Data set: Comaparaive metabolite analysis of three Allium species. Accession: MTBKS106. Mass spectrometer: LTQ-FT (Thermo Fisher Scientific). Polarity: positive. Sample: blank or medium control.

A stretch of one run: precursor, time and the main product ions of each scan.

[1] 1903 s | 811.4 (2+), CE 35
(308.2,4)
(456.2,3)
(538.4,2)
(609.3,2)
(666.1,19)
(667.0,4)
(671.6,3)
(680.1,72)
(681.1,12)
(682.8,3)
(722.6,21)
(723.5,6)
(727.7,10)
(728.4,3)
(736.3,100)
(737.2,96)
(788.2,27)
(789.0,4)
(793.3,12)
(794.1,6)
(801.7,9)
(802.5,2)
(994.5,7)
(995.5,5)
(1065.5,11)
(1066.6,7)
(1067.5,2)
(1164.6,27)
(1165.5,14)
(1166.6,5)
(1221.6,11)
(1222.7,7)
(1223.8,3)
(1358.7,2)

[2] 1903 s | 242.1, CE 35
(116.2,8)
(123.1,9)
(127.3,5)
(130.1,10)
(146.1,6)
(155.1,5)
(157.3,28)
(163.2,11)
(165.9,6)
(168.0,24)
(171.2,6)
(183.2,9)
(185.1,10)
(186.1,14)
(188.5,7)
(191.5,8)
(197.3,5)
(198.7,13)
(200.0,6)
(201.1,54)
(204.0,64)
(205.0,9)
(206.0,21)
(207.1,7)
(210.1,6)
(211.2,7)
(212.2,10)
(214.1,16)
(219.1,7)
(220.3,27)
(221.6,14)
(224.1,100)
(225.0,14)
(225.6,5)
(226.8,16)
(234.3,8)

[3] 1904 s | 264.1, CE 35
(180.1,2)
(217.9,3)
(235.9,4)
(246.3,5)
(248.1,3)
(249.0,100)

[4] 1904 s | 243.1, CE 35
(88.4,14)
(95.1,7)
(102.3,8)
(105.1,15)
(111.2,9)
(113.2,12)
(119.4,7)
(123.2,9)
(131.1,7)
(133.0,19)
(141.2,16)
(147.1,12)
(159.0,30)
(173.2,33)
(180.3,8)
(183.1,12)
(183.9,7)
(185.2,10)
(186.1,10)
(187.1,10)
(193.2,12)
(197.2,34)
(197.9,8)
(199.0,15)
(200.1,25)
(202.0,72)
(213.3,17)
(215.1,13)
(220.8,19)
(222.0,47)
(222.7,23)
(224.8,100)
(225.5,42)
(231.4,9)
(234.0,12)
(235.2,94)

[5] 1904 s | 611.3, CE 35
(195.1,14)
(196.1,6)
(236.2,7)
(237.3,5)
(365.2,6)
(366.2,12)
(367.2,3)
(368.2,6)
(369.2,10)
(397.2,40)
(398.2,91)
(399.2,18)
(436.3,8)
(437.2,13)
(438.1,3)
(448.2,42)
(449.2,100)
(450.3,16)
(578.3,32)
(579.2,9)
(592.3,5)
(593.2,7)

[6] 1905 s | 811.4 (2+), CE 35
(308.2,4)
(456.3,3)
(666.0,14)
(666.8,3)
(680.1,54)
(681.0,13)
(722.7,13)
(723.6,3)
(727.6,3)
(728.3,3)
(736.6,100)
(737.4,29)
(788.1,22)
(789.0,5)
(792.7,4)
(793.5,7)
(801.6,4)
(802.4,2)
(994.5,3)
(995.5,3)
(1065.5,10)
(1066.5,5)
(1164.6,18)
(1165.5,12)
(1166.7,2)
(1221.5,6)
(1222.5,5)

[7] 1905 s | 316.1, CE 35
(120.3,7)
(133.0,25)
(148.3,11)
(157.1,15)
(174.1,13)
(175.3,16)
(189.3,23)
(203.3,8)
(214.1,22)
(237.0,18)
(242.2,16)
(245.5,16)
(250.0,21)
(251.1,8)
(252.1,10)
(260.9,100)
(269.5,13)
(270.1,12)
(271.0,11)
(272.2,26)
(273.2,34)
(274.3,10)
(275.0,65)
(277.7,9)
(278.9,20)
(279.9,9)
(286.4,10)
(288.1,40)
(295.3,46)
(297.4,81)
(298.2,70)
(299.2,20)
(300.2,16)
(301.2,10)
(308.1,51)
(309.1,10)

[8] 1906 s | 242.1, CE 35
(82.1,3)
(88.3,8)
(97.4,4)
(101.9,5)
(111.9,2)
(126.1,3)
(129.1,6)
(130.2,8)
(136.3,7)
(138.2,4)
(139.3,6)
(157.2,8)
(158.1,19)
(159.1,3)
(167.2,4)
(172.4,12)
(176.1,3)
(182.5,5)
(185.1,14)
(192.5,3)
(197.3,9)
(200.2,7)
(201.0,27)
(204.0,16)
(206.0,4)
(213.4,10)
(214.2,2)
(219.2,6)
(220.4,4)
(221.5,44)
(223.9,100)
(224.8,14)
(229.7,13)
(230.8,5)
(233.1,27)
(234.2,18)

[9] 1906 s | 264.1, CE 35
(235.9,3)
(246.2,5)
(249.0,100)
(251.0,3)

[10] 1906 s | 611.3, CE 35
(174.2,3)
(195.1,15)
(196.2,7)
(224.3,2)
(236.3,6)
(237.3,4)
(354.3,2)
(365.3,5)
(366.3,10)
(367.3,4)
(368.2,5)
(369.2,10)
(397.3,46)
(398.3,97)
(399.3,19)
(434.2,2)
(435.3,2)
(436.2,7)
(437.2,14)
(438.2,2)
(448.3,43)
(449.2,100)
(450.3,19)
(577.6,4)
(578.3,32)
(579.3,9)
(592.3,4)
(593.2,8)

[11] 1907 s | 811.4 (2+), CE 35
(308.2,2)
(666.1,12)
(667.1,2)
(679.8,24)
(680.5,27)
(722.7,11)
(727.6,3)
(736.6,100)
(737.5,13)
(788.1,16)
(789.1,5)
(793.3,6)
(794.2,4)
(801.7,5)
(994.4,5)
(1065.5,7)
(1066.6,4)
(1164.5,15)
(1165.5,10)
(1166.6,3)
(1221.7,7)
(1222.7,3)

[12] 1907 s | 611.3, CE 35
(174.1,2)
(195.2,15)
(196.2,6)
(236.2,6)
(237.2,3)
(365.3,4)
(366.2,11)
(367.3,3)
(368.3,6)
(369.2,10)
(397.3,41)
(398.3,84)
(399.3,15)
(436.3,8)
(437.2,12)
(448.2,39)
(449.2,100)
(450.3,20)
(578.3,29)
(579.3,10)
(592.3,4)
(593.2,7)

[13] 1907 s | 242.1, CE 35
(83.3,5)
(88.2,5)
(95.4,4)
(121.3,16)
(127.3,5)
(134.2,8)
(157.0,21)
(160.0,9)
(167.2,20)
(171.0,5)
(172.1,6)
(177.0,14)
(177.9,7)
(181.4,6)
(183.3,5)
(185.3,7)
(186.2,4)
(187.4,7)
(196.3,27)
(200.9,100)
(203.9,22)
(206.9,8)
(210.3,7)
(211.5,8)
(214.0,25)
(215.3,5)
(219.0,12)
(220.1,32)
(221.0,22)
(224.2,83)
(225.3,6)
(227.5,19)
(229.0,10)
(232.7,10)
(233.7,16)
(234.9,5)

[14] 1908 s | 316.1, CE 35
(93.3,8)
(95.2,9)
(113.9,12)
(117.6,9)
(148.2,7)
(151.0,9)
(179.5,25)
(187.1,18)
(190.3,24)
(215.3,10)
(217.3,9)
(220.3,10)
(223.0,12)
(230.9,21)
(239.7,12)
(245.0,8)
(248.3,11)
(251.6,16)
(255.1,17)
(258.5,20)
(260.4,35)
(261.2,49)
(270.1,41)
(273.0,87)
(274.3,100)
(279.2,29)
(286.6,28)
(288.2,25)
(289.0,19)
(291.0,13)
(294.7,7)
(297.6,51)
(298.4,73)
(300.2,39)
(301.2,23)
(304.3,15)

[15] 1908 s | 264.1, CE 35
(218.0,4)
(223.2,2)
(235.8,4)
(246.3,8)
(249.0,100)
(251.1,3)

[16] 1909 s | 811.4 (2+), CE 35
(308.1,3)
(456.2,2)
(538.4,2)
(665.7,6)
(666.5,5)
(680.1,46)
(681.1,9)
(722.6,12)
(723.5,3)
(727.4,3)
(728.1,4)
(736.6,100)
(737.5,16)
(780.2,2)
(787.8,11)
(788.6,12)
(793.1,7)
(794.1,3)
(801.7,6)
(994.5,4)
(1065.5,7)
(1066.6,5)
(1164.5,17)
(1165.6,8)
(1166.6,3)
(1221.5,7)
(1222.6,4)

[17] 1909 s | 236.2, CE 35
(86.1,63)
(87.1,34)
(151.2,9)
(166.1,100)
(221.2,4)

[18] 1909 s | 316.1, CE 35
(98.4,35)
(133.1,15)
(147.1,12)
(151.1,14)
(160.1,29)
(176.1,19)
(177.1,14)
(199.0,17)
(201.9,14)
(204.0,14)
(206.1,15)
(242.1,29)
(243.2,15)
(251.2,19)
(256.3,17)
(258.1,18)
(259.7,25)
(261.1,100)
(270.4,82)
(271.9,71)
(272.9,17)
(274.0,17)
(274.9,44)
(278.7,13)
(280.3,33)
(283.3,21)
(286.1,20)
(287.6,25)
(288.4,27)
(295.7,18)
(297.4,86)
(298.4,72)
(300.1,29)
(301.1,27)
(306.8,14)
(308.0,68)

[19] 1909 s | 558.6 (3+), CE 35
(456.3,12)
(462.3,80)
(463.0,8)
(465.7,12)
(471.7,100)
(488.9,2)
(497.5,3)
(503.3,21)
(504.1,2)
(509.5,6)
(537.2,3)
(538.1,3)
(543.4,4)
(546.9,27)
(583.4,5)
(680.4,3)
(698.3,3)
(707.0,7)

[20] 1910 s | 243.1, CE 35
(85.0,5)
(88.0,4)
(101.9,8)
(133.2,8)
(143.2,14)
(145.0,6)
(146.8,9)
(152.2,5)
(159.0,9)
(167.1,5)
(169.0,4)
(183.3,9)
(184.2,5)
(187.1,20)
(189.3,5)
(195.3,4)
(197.3,12)
(198.1,11)
(199.3,7)
(201.4,7)
(202.0,29)
(207.1,26)
(208.2,6)
(212.4,6)
(215.1,31)
(216.4,4)
(217.9,7)
(221.0,5)
(222.5,100)
(224.3,16)
(225.2,66)
(226.2,9)
(227.5,4)
(229.2,5)
(235.4,61)
(236.3,14)

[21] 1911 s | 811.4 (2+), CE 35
(308.2,2)
(538.3,2)
(666.2,13)
(667.2,3)
(680.0,48)
(681.0,8)
(722.7,12)
(727.7,4)
(728.6,2)
(736.6,100)
(737.5,17)
(788.1,18)
(789.0,5)
(792.8,2)
(793.5,5)
(794.2,3)
(801.8,7)
(994.5,3)
(995.5,2)
(1065.4,7)
(1066.5,3)
(1164.5,15)
(1165.5,9)
(1166.6,3)
(1221.6,6)
(1222.7,4)

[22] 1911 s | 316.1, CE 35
(102.6,15)
(114.1,10)
(166.4,9)
(201.1,9)
(208.3,19)
(214.4,9)
(218.1,19)
(230.0,18)
(244.1,13)
(247.0,9)
(248.9,14)
(251.2,29)
(255.2,23)
(258.0,22)
(260.9,100)
(262.0,14)
(269.9,58)
(271.2,25)
(272.7,26)
(273.8,42)
(275.0,39)
(283.3,18)
(285.4,12)
(288.0,24)
(292.8,17)
(294.2,28)
(295.1,15)
(297.3,37)
(298.3,84)
(299.4,29)
(300.2,75)
(301.3,12)
(304.0,12)
(307.3,41)
(308.6,12)
(315.8,9)

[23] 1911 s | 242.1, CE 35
(88.2,7)
(109.3,10)
(112.2,20)
(115.0,13)
(116.3,8)
(118.2,12)
(157.2,20)
(158.3,10)
(162.2,16)
(167.1,19)
(169.1,35)
(171.1,19)
(179.1,7)
(184.1,12)
(186.3,13)
(188.2,11)
(195.1,6)
(196.1,7)
(197.4,10)
(198.1,9)
(199.2,20)
(200.3,36)
(201.1,100)
(204.1,39)
(205.0,14)
(205.8,42)
(207.1,8)
(214.1,45)
(219.1,11)
(221.5,45)
(223.3,24)
(224.2,99)
(225.2,15)
(226.2,9)
(230.2,8)
(233.1,41)

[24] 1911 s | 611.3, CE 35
(195.1,13)
(196.2,6)
(236.2,6)
(237.2,4)
(349.2,2)
(365.3,5)
(366.2,12)
(367.2,4)
(368.2,8)
(369.2,9)
(397.2,47)
(398.2,100)
(399.3,16)
(435.3,3)
(436.1,7)
(437.1,12)
(448.2,45)
(449.2,99)
(450.3,19)
(577.6,3)
(578.3,27)
(579.3,8)
(592.3,4)
(593.2,6)

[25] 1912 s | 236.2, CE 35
(86.1,71)
(87.1,40)
(151.1,7)
(166.1,100)
(221.2,3)

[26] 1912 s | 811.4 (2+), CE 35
(308.3,2)
(666.1,11)
(667.1,2)
(680.1,47)
(681.1,7)
(722.7,13)
(723.6,2)
(727.9,5)
(736.6,100)
(737.5,15)
(788.1,18)
(789.1,3)
(793.2,9)
(794.1,5)
(801.8,4)
(994.5,5)
(1065.5,7)
(1066.5,3)
(1164.6,15)
(1165.5,9)
(1166.6,4)
(1221.6,5)
(1222.6,4)

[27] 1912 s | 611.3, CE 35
(174.1,3)
(195.1,11)
(196.2,4)
(236.2,3)
(237.2,4)
(365.3,6)
(366.2,12)
(367.2,5)
(368.2,6)
(369.3,10)
(370.3,2)
(397.2,39)
(398.2,92)
(399.3,16)
(435.2,2)
(436.1,8)
(437.1,13)
(448.2,44)
(449.2,100)
(450.3,20)
(577.6,4)
(578.3,30)
(579.2,7)
(592.3,4)
(593.3,6)

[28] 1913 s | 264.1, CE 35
(180.1,3)
(180.9,4)
(218.0,5)
(235.9,6)
(245.3,3)
(246.2,9)
(247.0,3)
(249.0,100)

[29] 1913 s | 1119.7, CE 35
(846.1,24)
(877.2,40)
(880.2,94)
(924.0,100)
(999.8,31)
(1059.2,38)

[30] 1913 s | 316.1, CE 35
(114.2,12)
(121.4,19)
(171.2,13)
(177.2,16)
(215.1,11)
(218.1,10)
(223.0,16)
(226.9,19)
(229.2,10)
(234.4,15)
(243.5,17)
(255.3,13)
(256.2,30)
(257.5,20)
(258.2,19)
(261.0,83)
(270.0,35)
(271.7,20)
(272.7,31)
(273.7,41)
(274.4,19)
(275.1,22)
(277.2,10)
(279.1,50)
(286.1,15)
(287.2,58)
(288.2,42)
(295.4,18)
(297.3,87)
(298.2,100)
(300.0,70)
(302.0,18)
(306.7,12)
(307.6,66)
(308.8,30)
(316.0,17)

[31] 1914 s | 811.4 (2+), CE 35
(456.2,2)
(666.1,13)
(680.1,43)
(681.0,8)
(722.4,7)
(723.2,6)
(727.8,5)
(728.7,2)
(736.7,100)
(737.5,16)
(788.1,16)
(789.1,4)
(793.1,5)
(794.0,2)
(794.6,2)
(801.8,5)
(994.5,4)
(1065.5,7)
(1066.5,3)
(1164.5,14)
(1165.6,12)
(1166.7,5)
(1221.5,5)
(1222.6,4)

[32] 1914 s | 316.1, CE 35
(119.2,8)
(130.2,9)
(151.2,7)
(162.6,14)
(176.1,10)
(182.2,9)
(189.3,10)
(221.4,8)
(226.9,7)
(232.1,11)
(246.3,7)
(251.2,6)
(254.1,12)
(255.9,8)
(259.1,11)
(260.2,19)
(261.0,41)
(270.0,31)
(271.2,13)
(272.9,33)
(274.1,13)
(275.1,14)
(279.1,18)
(283.0,6)
(284.0,15)
(286.2,11)
(287.3,24)
(288.1,30)
(296.1,20)
(297.3,20)
(298.3,100)
(300.3,40)
(301.3,23)
(304.5,13)
(306.4,27)
(307.4,17)

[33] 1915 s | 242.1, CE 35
(88.1,22)
(102.2,19)
(107.1,22)
(113.3,45)
(116.0,37)
(120.1,33)
(126.5,30)
(128.9,23)
(129.9,38)
(135.2,19)
(143.3,27)
(153.1,41)
(156.2,19)
(157.3,29)
(158.0,70)
(169.0,20)
(171.0,32)
(175.9,27)
(185.2,23)
(186.2,23)
(193.3,38)
(198.0,31)
(199.2,51)
(200.0,39)
(201.1,63)
(204.2,46)
(205.9,99)
(212.4,25)
(219.3,42)
(221.4,56)
(223.3,58)
(224.2,100)
(225.1,74)
(231.9,49)
(232.6,48)
(233.4,84)

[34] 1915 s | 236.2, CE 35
(86.1,64)
(87.2,34)
(151.2,8)
(166.1,100)
(221.2,3)

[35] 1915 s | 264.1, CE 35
(218.1,6)
(222.9,3)
(235.8,5)
(246.2,12)
(247.2,3)
(248.9,100)

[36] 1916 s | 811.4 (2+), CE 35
(308.2,4)
(439.0,3)
(456.2,3)
(538.2,3)
(555.4,2)
(626.3,3)
(666.1,23)
(667.0,4)
(672.0,2)
(679.9,50)
(680.5,41)
(681.5,4)
(722.6,23)
(723.5,3)
(727.8,8)
(728.5,4)
(736.3,100)
(737.0,99)
(788.3,33)
(793.1,13)
(794.0,5)
(801.7,10)
(994.5,8)
(995.6,4)
(1065.5,11)
(1066.6,8)
(1067.5,3)
(1136.5,2)
(1164.5,24)
(1165.6,19)
(1166.5,6)
(1221.5,11)
(1222.5,6)

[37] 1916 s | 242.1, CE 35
(88.1,14)
(102.0,32)
(109.4,24)
(113.2,23)
(119.1,15)
(140.1,19)
(146.1,17)
(149.1,21)
(157.2,27)
(159.3,11)
(167.1,15)
(168.9,31)
(172.2,18)
(183.1,24)
(188.3,18)
(197.1,12)
(199.0,41)
(200.4,48)
(201.1,100)
(204.1,33)
(205.0,16)
(206.0,45)
(210.2,14)
(212.2,17)
(213.4,18)
(214.2,41)
(218.9,16)
(219.9,13)
(220.9,52)
(221.7,37)
(223.4,60)
(224.3,45)
(226.4,28)
(229.6,48)
(232.7,24)
(234.1,18)

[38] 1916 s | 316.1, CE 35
(109.2,10)
(110.1,7)
(134.3,6)
(147.2,7)
(155.0,6)
(156.0,13)
(185.2,5)
(203.3,13)
(219.1,13)
(230.1,14)
(232.2,11)
(240.3,7)
(245.3,6)
(255.2,13)
(256.3,5)
(260.4,6)
(261.1,38)
(269.4,6)
(270.1,14)
(273.2,47)
(274.4,19)
(279.3,6)
(283.3,21)
(287.4,22)
(288.3,38)
(295.1,42)
(297.2,53)
(298.2,100)
(299.0,8)
(300.2,62)
(301.1,10)
(301.9,28)
(304.4,14)
(306.5,12)
(307.8,38)
(311.2,6)

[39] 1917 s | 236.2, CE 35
(86.1,59)
(87.1,34)
(151.1,10)
(166.1,100)
(221.2,3)

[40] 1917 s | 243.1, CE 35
(88.1,7)
(109.2,6)
(113.9,6)
(133.3,4)
(140.4,12)
(153.0,6)
(157.3,6)
(158.2,7)
(159.9,7)
(169.1,11)
(173.1,13)
(180.1,27)
(185.2,15)
(187.3,14)
(195.1,6)
(197.1,22)
(200.1,21)
(201.7,45)
(202.4,6)
(205.2,10)
(206.5,12)
(207.4,4)
(208.2,5)
(210.2,4)
(212.1,9)
(215.0,11)
(219.9,14)
(222.7,59)
(224.2,16)
(225.2,100)
(227.5,16)
(231.0,10)
(233.7,5)
(234.8,48)
(235.7,89)
(237.0,12)
